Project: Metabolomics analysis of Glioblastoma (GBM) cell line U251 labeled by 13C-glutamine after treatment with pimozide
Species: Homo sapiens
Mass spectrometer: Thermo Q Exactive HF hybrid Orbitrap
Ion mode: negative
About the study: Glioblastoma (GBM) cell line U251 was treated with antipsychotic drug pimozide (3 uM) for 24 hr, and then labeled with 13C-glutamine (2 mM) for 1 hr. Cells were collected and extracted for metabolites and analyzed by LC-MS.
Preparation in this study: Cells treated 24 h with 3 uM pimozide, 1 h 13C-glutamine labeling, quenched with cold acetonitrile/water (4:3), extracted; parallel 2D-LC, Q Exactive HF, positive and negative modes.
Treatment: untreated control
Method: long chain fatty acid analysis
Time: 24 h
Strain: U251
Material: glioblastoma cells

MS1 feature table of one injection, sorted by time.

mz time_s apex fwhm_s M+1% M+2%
269.122 432 1.0e5 8 - -
549.794 432 3.5e5 4 54 -
223.134 432 2.1e5 11 - -
478.758 433 1.9e5 3 19 -
247.138 434 1.7e5 6 - -
479.259 434 9.3e4 4 38 -
443.350 434 3.8e5 5 26 -
457.365 434 3.2e5 5 28 -
353.049 435 2.7e5 5 21 -
323.151 436 4.9e5 9 19 -
279.127 436 1.4e5 5 - -
455.121 436 2.3e5 36 - -
447.219 436 5.1e5 5 31 5
375.166 436 1.0e5 10 - -
389.182 437 9.2e4 10 - -
181.124 438 9.3e4 6 - -
242.071 443 2.0e5 39 - -
241.574 443 5.3e5 47 - -
307.156 443 3.9e5 6 - -
658.364 443 9.8e4 3 44 -
467.120 444 8.0e4 21 - -
309.171 444 5.7e5 9 19 -
221.155 444 2.8e5 6 - -
233.057 444 1.7e5 27 - -
298.174 444 1.2e5 6 - -
407.169 444 7.8e4 6 - -
236.106 445 4.0e5 6 - -
361.164 445 2.0e5 6 - -
284.053 445 1.2e5 6 - -
668.429 445 2.9e5 4 - -
375.181 445 1.0e5 5 - -
587.358 445 8.7e4 4 41 -
282.207 445 1.3e5 5 - -
669.433 445 1.3e5 4 25 -
374.290 446 1.7e5 1 23 -
393.101 446 7.9e4 6 23 -
194.083 446 1.2e5 10 - -
484.267 446 8.2e4 3 20 -
360.276 446 1.3e5 4 23 -
256.986 447 8.4e4 63 - -
449.234 447 1.2e5 7 36 -
435.216 447 8.3e4 4 - -
213.150 447 3.7e5 12 - -
549.104 447 3.6e5 4 32 5
215.129 448 1.7e5 8 - -
354.088 450 1.0e5 4 - -
243.197 450 9.7e4 5 - -
556.326 451 1.3e5 3 33 -
493.183 451 4.4e5 11 30 -
241.145 451 1.9e5 20 - -
412.218 451 1.1e5 11 - -
329.197 451 1.8e5 6 - -
300.992 451 1.1e5 145 - -
570.342 452 1.2e5 3 35 -
339.196 452 1.2e5 3 - -
412.237 452 1.5e5 3 - -
423.259 452 8.0e4 5 - -
363.008 452 8.1e4 10 - -
785.477 452 1.9e5 5 62 52
472.222 452 1.1e5 6 - -
749.500 452 1.0e5 3 - -
464.277 452 5.0e5 10 25 -
435.706 452 3.8e5 5 53 -
488.238 452 2.2e5 13 29 -
197.155 452 1.6e5 6 - -
623.333 452 9.0e4 4 73 -
361.011 452 8.9e4 83 - -
385.166 452 8.2e4 5 - -
593.131 453 1.9e5 3 31 -
305.004 453 1.2e5 133 - -
327.164 453 4.3e5 7 19 -
433.012 453 8.3e4 74 - -
313.238 453 8.6e4 7 - -
517.179 453 3.6e5 4 - -
269.176 453 1.4e5 6 - -
636.374 453 1.1e5 3 - -
607.110 453 1.0e5 4 40 -
212.138 454 3.3e5 7 - -
613.374 454 1.5e5 3 31 -
518.182 454 1.2e5 4 - -
449.150 454 1.3e5 3 26 -
612.370 454 3.7e5 3 - -
247.001 454 1.2e5 196 - -
418.318 455 2.4e5 3 26 -
404.302 455 2.5e5 3 28 -
313.166 455 2.8e5 5 18 -
339.163 456 8.4e4 21 - -
449.234 457 1.1e5 6 30 -
435.219 457 9.0e4 4 - -
352.216 458 4.3e5 4 - -
283.155 458 8.5e4 11 - -
283.192 458 2.5e5 11 19 -
541.241 458 1.2e5 3 25 -
511.364 459 2.0e5 3 38 -
497.348 459 1.4e5 3 33 -
341.179 459 1.0e5 14 - -
348.276 459 8.5e4 4 - -
381.222 460 2.9e5 4 25 -
292.167 461 9.9e4 3 - -
515.121 461 8.5e4 3 - -
547.061 461 8.1e4 3 - -
223.134 461 2.4e5 9 14 -
299.187 461 2.2e5 35 - -
269.139 461 1.0e5 8 - -
527.356 462 8.1e4 3 32 -
402.287 464 1.1e5 9 - -
428.172 464 7.8e4 12 37 -
297.117 464 2.7e5 5 18 -
385.166 464 1.7e5 7 27 -
356.997 464 1.1e5 106 - -
490.040 464 9.5e4 3 - -
225.150 464 1.2e5 7 - -
327.217 464 7.9e4 9 - -
488.165 464 1.8e5 5 39 -
425.303 465 9.5e4 5 30 -
439.318 465 7.9e4 5 - -
274.156 466 1.4e5 5 - -
269.122 467 1.2e5 4 - -
408.239 467 3.4e5 7 25 -
281.176 467 2.0e5 7 20 -
505.207 467 1.3e5 5 - -
491.192 467 1.2e5 5 - -
299.166 469 1.4e5 6 - -
470.289 470 1.4e5 3 - -
484.305 470 1.2e5 3 33 -
243.197 470 1.6e5 5 19 -
281.143 471 2.8e5 4 - -
207.947 471 9.8e4 11 - -
256.098 471 9.5e4 5 - -
498.171 471 2.2e5 23 - -
399.067 471 1.6e5 4 - -
254.080 471 1.6e5 27 - -
251.997 471 9.5e4 11 - -
519.150 471 9.6e4 9 18 -
427.123 472 1.4e5 3 - -
320.998 472 1.1e5 113 - -
500.163 472 8.9e4 6 35 -
209.155 472 4.9e5 5 - -
261.153 472 1.9e5 18 - -
224.166 472 1.3e5 4 - -
499.166 472 9.1e4 12 - -
239.165 472 8.8e4 8 - -
271.192 472 8.1e4 7 - -
483.008 472 8.0e4 28 - -
253.145 472 5.8e5 10 18 -
201.150 472 2.7e5 5 14 -
482.139 472 2.1e5 12 - -
289.082 472 1.6e5 14 - -
315.218 472 1.1e5 6 - -
351.184 472 1.1e5 4 - -
282.074 472 2.0e5 25 - -
446.073 473 1.5e5 3 25 -
250.080 473 7.7e4 20 - -
489.212 473 1.8e5 5 27 -
440.997 473 1.1e5 47 - -
503.119 473 1.0e5 11 25 -
475.197 473 1.5e5 6 31 -
339.163 473 1.5e5 6 - -
491.118 473 2.4e5 9 - -
471.134 473 2.1e5 11 25 -
235.564 473 9.8e4 9 - -
235.063 474 3.5e5 10 - -
225.111 474 1.7e5 5 - -
389.005 474 7.8e4 78 - -
286.051 474 2.3e5 5 - -
455.014 474 1.3e5 78 - -
308.190 474 8.9e4 4 - -
465.018 474 8.7e4 62 - -
362.291 475 2.0e5 4 21 -
257.049 475 1.0e5 5 - -
267.197 475 1.6e5 4 21 -
348.276 475 2.0e5 4 22 -
487.020 475 1.4e5 77 - -
333.086 475 9.6e4 5 - -
246.065 475 7.8e4 7 - -
299.014 475 8.1e4 99 - -
256.588 475 9.5e4 9 - -
451.039 475 9.1e4 59 - -
256.086 476 2.8e5 16 - -
329.197 476 2.1e5 7 - -
409.096 476 1.2e5 6 - -
419.030 476 1.4e5 5 - -
501.036 476 1.0e5 42 - -
387.089 477 8.2e4 3 - -
511.183 478 1.5e5 18 - -
277.181 478 8.5e4 9 - -
297.171 478 1.2e5 8 - -
267.160 479 9.5e4 12 - -
473.218 479 8.7e4 6 - -
237.150 479 2.3e5 10 - -
267.124 480 1.2e5 5 - -
459.202 480 9.1e4 6 - -
369.980 481 1.6e5 5 - -
313.166 481 3.1e5 6 - -
475.197 481 2.1e5 5 27 -
489.212 481 1.6e5 5 33 -
542.245 481 8.2e4 2 - -
541.241 481 2.6e5 3 - -
353.005 482 9.2e4 81 - -
269.176 482 8.3e4 8 - -
